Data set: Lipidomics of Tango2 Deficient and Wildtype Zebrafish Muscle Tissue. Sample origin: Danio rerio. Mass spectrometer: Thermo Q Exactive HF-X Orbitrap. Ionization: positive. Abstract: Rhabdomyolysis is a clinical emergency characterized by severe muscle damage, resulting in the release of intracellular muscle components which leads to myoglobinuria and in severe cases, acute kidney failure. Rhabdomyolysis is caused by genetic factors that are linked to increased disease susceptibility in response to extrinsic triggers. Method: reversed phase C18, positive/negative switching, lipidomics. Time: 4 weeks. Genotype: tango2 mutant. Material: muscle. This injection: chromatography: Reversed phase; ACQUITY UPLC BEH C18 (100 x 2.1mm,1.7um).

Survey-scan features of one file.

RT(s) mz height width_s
905 987.8358 3.4e6 9
905 1646.4500 3.3e6 19
905 984.2782 2.8e6 8
905 991.7761 2.8e6 5
905 734.5699 2.7e6 11
907 657.5822 4.4e7 8
907 957.7877 2.4e7 11
907 595.4724 2.0e7 8
907 760.5851 1.3e7 12
907 943.7723 9.9e6 8
907 947.8028 8.8e6 13
907 1014.8508 8.4e6 7
907 973.7619 8.2e6 9
907 806.5708 7.8e6 13
907 702.6221 6.5e6 151
907 758.5702 6.3e6 36
907 645.5483 5.9e6 7
907 782.5709 5.0e6 17
907 969.7885 4.9e6 7
907 1040.8623 4.8e6 24
907 784.5848 4.4e6 8
907 510.4608 3.7e6 9
907 686.6293 3.2e6 15
907 786.6023 3.0e6 11
907 665.6562 3.0e6 7
908 617.5509 4.7e7 13
908 369.3520 3.3e7 8
908 935.7482 7.8e6 9
908 533.4934 5.4e6 7
908 638.5226 5.0e6 5
908 1454.0086 3.8e6 9
908 621.4891 2.9e6 8
908 1480.0248 2.5e6 7
909 619.5666 4.5e7 11
909 919.7725 2.6e7 12
909 561.5243 1.7e7 7
909 641.5506 1.3e7 9
909 1052.8657 5.1e6 13
909 948.7505 5.0e6 16
909 1722.5663 4.7e6 7
909 972.8029 3.5e6 5
911 535.5089 1.2e7 7
911 959.8457 1.1e7 16
911 559.5094 1.1e7 7
911 945.7858 8.9e6 15
911 1054.8795 8.1e6 13
911 1016.8652 7.6e6 19
911 1748.5708 5.7e6 9
911 667.5659 5.6e6 7
911 1774.5863 4.6e6 9
911 1080.8942 3.4e6 8
911 972.8986 3.3e6 7
911 669.5818 3.2e6 5
911 961.7616 2.9e6 7
912 1163.0906 3.5e7 9
912 923.7474 3.0e7 16
912 645.5818 1.7e7 11
912 1587.4836 1.6e7 5
912 892.8040 1.4e7 5
912 1586.4860 1.0e7 5
912 832.7780 9.1e6 8
912 815.7507 4.4e6 12
912 1793.5656 4.0e6 9
913 897.7317 4.0e7 13
913 990.8491 3.3e7 12
913 932.8285 2.3e7 13
913 218.8648 1.4e7 20
913 1787.6028 1.0e7 8
913 1766.5487 6.6e6 13
913 265.2528 6.5e6 8
913 256.2637 3.5e6 11
913 247.2421 3.1e6 5
915 1735.5724 4.4e7 7
915 1709.5559 4.1e7 7
915 1761.5877 2.2e7 9
915 866.7862 2.0e7 5
915 841.7693 1.1e7 9
915 907.8209 8.0e6 15
915 960.8964 4.0e6 20
915 920.8612 3.8e6 15
915 647.6447 3.6e6 17
915 340.2931 3.2e6 8
916 871.7175 2.7e7 9
916 1683.5414 2.2e7 7
916 833.7595 1.6e7 8
916 1698.5401 1.6e7 5
916 1740.5270 1.4e7 8
916 1725.5688 1.3e7 13
916 1714.5096 1.2e7 7
916 607.3919 4.1e6 98
917 1657.5276 9.3e6 7
917 1688.4951 8.4e6 8
917 1672.5296 7.3e6 9
917 934.8802 4.5e6 19
919 581.5425 3.1e7 8
919 829.7267 2.4e7 8
919 845.7008 7.7e6 8
919 813.7534 5.3e6 5
920 906.8322 2.6e7 16
920 968.8427 1.4e7 7
